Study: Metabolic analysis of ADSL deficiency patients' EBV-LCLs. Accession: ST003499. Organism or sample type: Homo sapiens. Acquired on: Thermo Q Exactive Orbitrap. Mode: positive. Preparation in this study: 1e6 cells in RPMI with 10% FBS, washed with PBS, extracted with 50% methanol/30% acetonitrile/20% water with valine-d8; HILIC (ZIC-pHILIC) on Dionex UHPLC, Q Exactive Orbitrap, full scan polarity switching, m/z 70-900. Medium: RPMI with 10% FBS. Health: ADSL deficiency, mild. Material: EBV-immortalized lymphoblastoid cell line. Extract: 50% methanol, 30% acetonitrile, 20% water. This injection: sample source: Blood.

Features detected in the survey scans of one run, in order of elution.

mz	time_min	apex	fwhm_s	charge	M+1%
173.081	2.95	2.3e5	13	-	-
180.065	2.95	2.2e5	24	-	-
215.023	2.95	7.9e4	53	-	-
232.170	2.97	2.1e5	14	-	-
212.033	2.97	9.7e4	30	-	-
162.055	2.97	8.0e4	9	-	-
222.122	2.99	1.7e5	24	-	-
226.144	2.99	8.9e4	25	-	-
218.110	3.01	8.2e4	11	-	-
220.132	3.01	8.1e4	24	-	-
146.081	3.04	4.2e5	40	-	-
74.096	3.06	6.9e5	179	-	-
416.212	3.06	9.6e4	19	-	-
252.188	3.06	8.2e4	15	-	-
139.050	3.08	1.3e5	8	-	-
97.991	3.08	1.0e5	29	-	-
100.112	3.10	3.9e5	168	-	-
168.946	3.10	3.6e5	62	-	-
156.065	3.10	3.5e5	26	-	-
353.116	3.14	1.4e5	27	-	-
139.018	3.16	4.7e5	120	-	-
269.101	3.16	2.8e5	10	-	-
245.095	3.16	2.2e5	23	-	-
139.050	3.16	1.7e5	15	-	-
296.051	3.16	1.3e5	30	-	-
251.077	3.16	1.3e5	9	-	-
296.918	3.16	1.1e5	28	-	-
137.046	3.16	9.6e4	8	-	-
479.192	3.18	3.8e5	11	1	24
98.984	3.18	2.3e5	5	-	-
342.336	3.18	8.0e4	29	-	-
198.087	3.20	7.8e5	24	1	11
256.059	3.20	1.2e5	63	-	-
178.107	3.20	8.4e4	18	-	-
112.051	3.23	1.7e5	19	-	-
258.108	3.27	1.1e5	11	-	-
162.112	3.27	8.7e4	37	-	-
162.076	3.29	2.8e5	35	-	-
127.050	3.29	2.0e5	56	-	-
164.067	3.29	1.2e5	32	-	-
114.055	3.31	3.7e5	14	-	-
309.203	3.31	9.5e4	25	-	-
218.110	3.31	8.4e4	35	-	-
197.128	3.31	8.1e4	15	-	-
98.984	3.33	3.1e5	9	-	-
206.140	3.33	1.4e5	57	-	-
205.086	3.33	8.0e4	10	-	-
141.066	3.35	5.5e5	29	-	-
96.044	3.35	2.3e5	10	-	-
174.076	3.35	2.2e5	25	-	-
260.149	3.35	8.6e4	18	-	-
101.067	3.35	8.1e4	44	-	-
173.081	3.35	8.0e4	11	-	-
258.170	3.37	1.8e5	13	-	-
239.089	3.37	1.0e5	63	-	-
168.066	3.39	1.6e5	35	-	-
110.060	3.39	1.6e5	15	-	-
151.087	3.39	8.4e4	43	-	-
141.113	3.41	9.1e5	30	-	-
114.060	3.41	1.0e5	13	-	-
318.900	3.41	9.6e4	50	-	-
101.074	3.41	8.9e4	10	-	-
611.184	3.44	8.9e4	30	-	-
159.065	3.44	8.9e4	11	-	-
155.092	3.44	8.5e4	5	-	-
177.075	3.46	3.8e5	14	-	-
114.099	3.46	1.2e5	13	-	-
325.154	3.48	3.5e5	14	-	-
252.997	3.48	2.7e5	115	-	-
186.076	3.48	2.5e5	57	-	-
352.197	3.48	1.7e5	11	-	-
146.117	3.48	1.4e5	18	-	-
137.068	3.48	1.1e5	9	-	-
137.046	3.48	8.2e4	13	-	-
115.063	3.50	6.7e5	11	-	-
98.983	3.50	3.2e5	10	-	-
115.087	3.50	2.7e5	10	-	-
249.107	3.50	2.5e5	9	-	-
152.022	3.50	2.4e5	10	-	-
320.243	3.50	1.3e5	104	-	-
372.186	3.50	1.1e5	33	-	-
155.093	3.50	1.0e5	9	-	-
273.134	3.50	9.3e4	6	-	-
442.063	3.50	9.2e4	10	-	-
148.060	3.50	9.2e4	8	-	-
126.066	3.50	8.4e4	86	-	-
219.136	3.52	1.1e5	16	-	-
440.067	3.52	9.7e4	10	-	-
85.027	3.52	8.2e4	15	-	-
114.055	3.54	3.6e5	19	-	-
114.079	3.54	1.7e5	10	-	-
235.128	3.54	1.5e5	11	-	-
540.446	3.54	9.4e4	43	-	-
218.173	3.54	9.0e4	10	-	-
166.072	3.56	8.8e5	13	1	6
98.984	3.56	2.9e5	13	-	-
139.050	3.58	1.6e5	37	-	-
147.113	3.58	1.1e5	22	-	-
112.076	3.58	9.7e4	29	-	-
252.188	3.58	8.4e4	19	-	-
158.117	3.60	7.6e5	17	1	11
229.154	3.60	3.1e5	18	-	-
175.108	3.60	2.2e5	14	-	-
117.066	3.60	1.3e5	15	-	-
228.268	3.63	7.7e5	46	1	22
118.065	3.63	2.2e5	19	-	-
188.035	3.63	1.2e5	10	-	-
186.222	3.63	9.1e4	43	-	-
338.160	3.63	8.8e4	58	-	-
189.073	3.65	5.4e5	14	-	-
430.071	3.65	8.1e4	33	-	-
182.081	3.65	8.0e4	15	-	-
210.050	3.67	2.1e5	15	-	-
145.061	3.67	1.7e5	13	-	-
144.081	3.67	1.6e5	19	-	-
250.043	3.67	1.5e5	16	-	-
226.144	3.67	9.1e4	11	-	-
203.103	3.69	5.7e5	27	-	-
227.139	3.69	1.7e5	39	-	-
166.079	3.69	1.5e5	14	-	-
107.049	3.69	8.9e4	16	-	-
81.045	3.71	8.2e5	14	-	-
132.102	3.71	7.2e5	14	-	-
178.086	3.71	2.6e5	15	-	-
159.076	3.71	1.8e5	23	-	-
229.141	3.71	1.2e5	25	-	-
140.071	3.71	1.1e5	27	-	-
172.110	3.71	8.0e4	35	-	-
187.999	3.71	8.0e4	86	-	-
190.086	3.73	1.3e5	19	-	-
246.133	3.73	1.2e5	30	-	-
166.080	3.73	1.2e5	11	-	-
207.113	3.75	3.3e5	18	-	-
261.088	3.75	2.2e5	25	-	-
149.060	3.75	1.0e5	15	-	-
131.049	3.75	9.4e4	16	-	-
124.076	3.75	8.3e4	39	-	-
103.054	3.77	4.0e5	18	-	-
98.984	3.77	2.8e5	18	-	-
537.165	3.77	1.0e5	46	-	-
255.091	3.77	1.0e5	8	-	-
258.991	3.82	1.3e5	14	-	-
242.284	3.82	1.0e5	23	-	-
453.398	3.82	8.6e4	56	-	-
105.042	3.84	3.9e5	143	-	-
198.087	3.84	1.6e5	30	-	-
248.160	3.84	1.3e5	13	-	-
89.071	3.84	1.2e5	28	-	-
333.189	3.84	8.1e4	22	-	-
105.074	3.86	3.4e5	52	-	-
206.102	3.86	8.7e4	56	-	-
302.147	3.86	8.4e4	35	-	-
216.066	3.88	6.1e5	51	1	10
139.098	3.88	3.2e5	17	-	-
174.992	3.88	1.1e5	19	-	-
212.065	3.88	8.0e4	15	-	-
241.079	3.90	7.5e5	29	1	8
261.121	3.90	6.3e5	47	-	-
325.038	3.90	3.8e5	29	-	-
385.101	3.90	2.6e5	29	-	-
275.103	3.90	2.4e5	49	-	-
342.202	3.90	1.3e5	34	-	-
168.069	3.90	8.8e4	43	-	-
476.062	3.90	8.7e4	24	-	-
200.054	3.92	3.1e5	14	-	-
175.002	3.92	1.4e5	11	-	-
242.158	3.92	1.3e5	61	-	-
261.160	3.92	8.1e4	30	-	-
214.006	3.94	2.0e5	32	-	-
184.061	3.94	1.4e5	25	-	-
195.996	3.96	3.2e5	35	-	-
220.182	3.96	9.3e4	46	-	-
240.109	3.99	1.7e5	24	-	-
401.247	3.99	9.6e4	51	-	-
201.087	3.99	9.3e4	23	-	-
242.138	3.99	8.3e4	11	-	-
262.144	3.99	8.2e4	22	-	-
144.102	4.01	9.6e5	10	1	10
187.108	4.01	5.2e5	39	-	-
174.014	4.01	3.6e5	32	-	-
303.056	4.01	2.0e5	28	-	-
212.103	4.01	1.7e5	67	-	-
172.080	4.01	1.1e5	24	-	-
158.096	4.01	1.0e5	53	-	-
262.124	4.01	8.6e4	27	-	-
319.970	4.01	8.2e4	20	-	-
279.978	4.03	1.4e5	38	-	-
101.067	4.03	8.3e4	30	-	-
215.040	4.05	1.5e5	27	-	-
298.083	4.05	1.4e5	18	-	-
187.071	4.05	1.1e5	23	-	-
262.165	4.07	3.6e5	22	-	-
139.050	4.07	1.4e5	18	-	-
149.117	4.07	1.2e5	14	-	-
269.111	4.07	8.2e4	30	-	-
151.087	4.07	8.2e4	24	-	-
98.984	4.09	2.5e5	6	-	-
306.181	4.09	1.5e5	47	-	-
204.109	4.09	1.1e5	16	-	-
395.356	4.09	8.5e4	82	-	-
234.145	4.11	7.1e5	16	1	10
220.101	4.11	2.3e5	32	-	-
76.076	4.11	2.3e5	16	-	-
191.111	4.11	2.0e5	65	-	-
102.068	4.11	9.5e4	11	-	-
221.138	4.11	9.4e4	41	-	-
115.075	4.11	8.3e4	43	-	-
81.045	4.13	7.9e5	25	-	-
212.087	4.13	2.0e5	13	-	-
132.096	4.13	1.8e5	13	-	-
455.188	4.13	1.7e5	10	-	-
107.070	4.13	1.1e5	80	-	-
214.117	4.13	9.1e4	24	-	-
133.076	4.13	8.5e4	34	-	-
196.080	4.15	1.6e5	47	-	-
84.044	4.15	1.5e5	30	-	-
365.207	4.15	1.4e5	13	-	-
201.123	4.17	2.5e5	35	-	-
204.151	4.17	1.7e5	11	-	-
183.113	4.17	1.2e5	27	-	-
190.090	4.17	1.1e5	16	-	-
343.048	4.17	1.1e5	10	-	-
461.167	4.17	1.1e5	16	-	-
266.053	4.17	9.6e4	13	-	-
193.095	4.20	2.9e5	48	-	-
172.060	4.20	2.0e5	27	-	-
133.108	4.20	1.2e5	16	-	-
132.086	4.20	1.2e5	13	-	-
155.118	4.20	7.9e4	19	-	-
610.183	4.22	1.9e5	104	-	-
403.112	4.22	9.8e4	15	-	-
211.069	4.24	4.8e5	20	-	-
261.144	4.24	8.7e4	19	-	-
327.090	4.24	8.5e4	8	-	-
147.076	4.24	8.2e4	9	-	-
182.118	4.24	7.9e4	54	-	-
250.051	4.26	5.7e5	65	-	-
370.233	4.26	4.3e5	16	1	26
161.092	4.26	3.4e5	17	-	-
445.164	4.26	2.9e5	27	-	-
87.100	4.26	2.3e5	16	-	-
164.092	4.26	2.0e5	14	-	-
106.050	4.26	2.0e5	16	-	-
212.106	4.26	1.9e5	101	-	-
252.144	4.26	1.3e5	102	-	-
229.118	4.26	1.2e5	15	-	-
186.124	4.26	1.2e5	28	-	-
546.487	4.26	9.9e4	22	-	-
244.079	4.26	8.3e4	13	-	-
148.060	4.28	4.8e5	27	-	-
106.086	4.28	4.6e5	24	-	-
204.109	4.28	3.5e5	23	-	-
217.118	4.28	2.6e5	41	-	-
204.095	4.28	2.2e5	11	-	-
212.084	4.28	2.2e5	107	-	-
514.312	4.28	1.5e5	10	-	-
204.152	4.30	4.2e5	18	-	-
118.082	4.30	4.0e5	9	-	-
129.102	4.30	3.9e5	25	-	-
98.984	4.30	3.0e5	13	-	-
141.066	4.30	2.6e5	35	-	-
460.099	4.30	2.2e5	15	-	-
132.109	4.30	1.6e5	10	-	-
288.253	4.30	1.2e5	28	-	-
180.088	4.30	1.0e5	9	-	-
300.180	4.30	8.7e4	30	-	-
192.024	4.32	3.0e5	29	-	-
483.408	4.32	1.3e5	44	-	-
458.103	4.34	2.7e5	14	-	-
176.066	4.34	2.3e5	13	-	-
328.160	4.34	1.3e5	6	-	-
244.118	4.34	9.7e4	49	-	-
209.092	4.37	3.3e5	20	-	-
85.028	4.37	2.5e5	14	-	-
315.158	4.37	2.3e5	13	-	-
133.099	4.37	1.9e5	16	-	-
175.071	4.37	9.7e4	6	-	-
89.079	4.37	9.0e4	92	-	-
145.050	4.39	3.5e5	18	-	-
116.071	4.39	3.1e5	23	-	-
204.139	4.39	2.8e5	14	-	-
216.098	4.39	1.5e5	9	-	-
204.203	4.41	3.8e5	14	-	-
204.041	4.41	2.5e5	18	-	-
338.143	4.41	1.1e5	19	-	-
269.110	4.41	1.1e5	8	-	-
85.027	4.43	2.5e5	10	-	-
251.123	4.43	2.0e5	20	-	-
148.087	4.43	2.0e5	128	-	-
118.073	4.45	9.4e5	5	-	-
205.121	4.45	5.9e5	18	-	-
256.059	4.45	1.7e5	6	-	-
234.918	4.47	2.6e5	19	-	-
250.988	4.47	8.8e4	14	-	-
138.066	4.49	3.5e5	264	-	-
97.991	4.49	1.5e5	18	-	-
127.073	4.51	8.8e5	13	-	-
273.167	4.51	3.5e5	6	-	-
100.112	4.51	2.7e5	100	-	-
215.125	4.51	2.5e5	13	-	-
210.170	4.51	1.4e5	8	-	-
144.985	4.51	9.9e4	24	-	-
118.080	4.53	9.2e5	9	-	-
118.078	4.53	6.7e5	18	-	-
186.113	4.53	3.6e5	24	-	-
204.155	4.53	3.2e5	20	-	-
184.064	4.53	2.2e5	15	-	-
452.394	4.55	2.5e5	11	-	-
180.159	4.55	1.4e5	10	-	-
118.121	4.57	9.5e5	8	-	-
118.096	4.57	5.4e5	8	-	-
257.147	4.60	6.8e5	13	-	-
118.069	4.60	5.5e5	13	-	-
216.058	4.60	4.6e5	20	-	-
288.192	4.60	3.8e5	16	-	-
156.042	4.60	2.3e5	9	-	-
388.254	4.60	2.1e5	114	-	-
321.202	4.60	1.9e5	9	-	-
432.280	4.60	1.8e5	52	-	-
117.775	4.60	8.8e4	15	-	-
235.165	4.62	9.2e5	14	-	-
176.139	4.62	4.1e5	15	-	-
132.118	4.62	2.0e5	14	-	-
132.087	4.62	1.6e5	11	-	-
179.128	4.62	1.4e5	28	-	-
124.084	4.62	9.8e4	24	-	-
98.984	4.64	3.9e5	6	-	-
273.167	4.64	3.5e5	8	-	-
112.050	4.64	2.3e5	6	-	-
125.084	4.64	1.6e5	18	-	-
370.233	4.66	3.3e5	15	-	-
460.100	4.66	3.2e5	14	-	-
282.030	4.66	1.8e5	13	-	-
132.060	4.66	1.3e5	8	-	-
134.108	4.66	1.0e5	13	-	-
118.050	4.68	8.3e5	10	-	-
307.044	4.68	2.6e5	14	-	-
208.108	4.68	2.4e5	112	-	-
134.106	4.68	2.3e5	15	-	-
95.024	4.68	1.8e5	14	-	-
132.143	4.68	1.6e5	10	-	-
251.175	4.68	1.4e5	22	-	-
80.049	4.70	1.7e5	79	-	-
537.165	4.70	1.5e5	13	1	32
164.067	4.70	1.3e5	53	-	-
133.032	4.72	1.0e6	6	-	-
176.066	4.72	2.3e5	18	-	-
391.284	4.72	1.8e5	100	-	-
332.096	4.72	1.7e5	17	-	-
430.071	4.72	1.2e5	10	-	-
343.189	4.72	1.2e5	13	-	-
166.107	4.74	3.2e5	15	-	-
212.084	4.74	2.0e5	14	-	-
354.285	4.74	2.0e5	33	-	-
205.082	4.74	1.7e5	28	-	-
514.312	4.74	1.5e5	10	-	-
257.074	4.74	1.3e5	13	-	-
105.954	4.74	1.2e5	84	-	-
174.992	4.74	1.1e5	69	-	-
220.182	4.74	1.0e5	19	-	-
139.050	4.76	6.0e5	8	-	-
269.088	4.76	4.6e5	14	-	-
132.108	4.76	2.6e5	8	-	-
132.087	4.76	1.7e5	5	-	-
226.068	4.76	1.4e5	81	-	-
337.177	4.76	1.2e5	24	-	-
227.139	4.76	1.2e5	16	-	-
132.107	4.79	2.0e5	6	-	-
760.584	4.79	1.1e5	18	-	-
139.018	4.81	4.3e5	87	-	-
98.984	4.81	2.7e5	13	-	-
275.103	4.81	2.6e5	29	-	-
315.158	4.81	2.1e5	77	-	-
142.123	4.81	1.2e5	81	-	-
114.055	4.81	1.1e5	72	-	-
269.111	4.81	8.0e4	76	-	-
168.102	4.81	8.0e4	6	-	-
102.055	4.83	2.3e5	17	-	-
148.043	4.83	2.3e5	20	-	-
208.127	4.83	1.9e5	79	-	-
180.045	4.83	1.8e5	71	-	-
188.128	4.83	1.4e5	19	-	-
124.059	4.83	1.1e5	27	-	-
180.102	4.83	1.0e5	19	-	-
179.107	4.83	9.5e4	8	-	-
298.097	4.83	8.3e4	9	-	-
248.149	4.85	7.7e5	20	1	12
213.123	4.85	6.1e5	67	-	-
164.092	4.85	1.3e5	23	-	-
126.091	4.85	9.9e4	10	-	-
117.091	4.85	9.8e4	15	-	-
186.222	4.85	9.4e4	63	-	-
212.033	4.85	8.7e4	29	-	-
167.095	4.85	8.1e4	37	-	-
104.053	4.87	5.6e5	20	-	-
273.167	4.87	4.1e5	5	-	-
229.141	4.87	2.0e5	5	-	-
111.044	4.87	1.3e5	58	-	-
225.123	4.87	1.1e5	55	-	-
169.097	4.87	1.1e5	82	-	-
